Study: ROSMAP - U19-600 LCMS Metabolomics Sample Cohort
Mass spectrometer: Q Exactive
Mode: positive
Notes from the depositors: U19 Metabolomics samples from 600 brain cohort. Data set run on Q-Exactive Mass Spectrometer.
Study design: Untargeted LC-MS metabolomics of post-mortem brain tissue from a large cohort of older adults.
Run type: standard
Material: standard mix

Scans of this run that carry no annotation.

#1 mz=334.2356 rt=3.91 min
59.0289 2
70.9864 3
71.0500 3
77.0225 3
81.0704 7
90.9770 3
95.0858 3
97.0653 3
101.0600 4
113.0601 3
123.0806 3
197.9273 3
201.9686 3
262.2237 3
264.2424 3
280.2342 6
320.8192 3
334.2345 100

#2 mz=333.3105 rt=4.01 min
57.0705 28
80.9482 46
81.0703 71
91.8875 50
95.0860 86
97.0652 37
107.0857 47
116.0451 32
123.1167 30
130.8761 34
137.0957 44
166.9977 36
196.9047 32
211.1689 34
217.1949 54
224.1314 29
252.2318 81
270.2422 100
271.2263 47
271.2459 37

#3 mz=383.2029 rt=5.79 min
90.9772 9
95.0858 8
97.0166 7
108.8861 7
123.1170 8
141.8986 8
226.9839 9
267.1206 10
343.2077 8
383.2036 100

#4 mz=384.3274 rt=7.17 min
69.0706 7
77.8761 4
80.9752 4
81.0704 5
83.0860 6
87.0441 4
92.0531 11
95.0860 8
97.0163 4
97.1015 7
114.0920 4
122.1438 4
130.8733 4
177.1638 5
328.4078 5
338.3414 10
384.3290 100

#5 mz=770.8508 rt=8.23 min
74.9659 7
90.9770 61
91.8894 8
104.0580 7
126.1504 7
146.1126 7
152.0865 7
158.9639 78
226.9510 100
245.0402 7
319.0262 7
362.9253 11
388.6801 8
409.0648 10
486.8947 8
662.2736 8

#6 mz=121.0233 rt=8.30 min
56.9655 21
70.0132 27
79.0184 100
88.0236 36

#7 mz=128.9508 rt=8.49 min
77.9993 14
86.0069 6
87.0045 100
96.0097 9
111.9686 5
113.9639 70

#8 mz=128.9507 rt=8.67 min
77.9993 13
86.0068 7
87.0045 100
96.0097 8
111.9685 4
113.9638 70
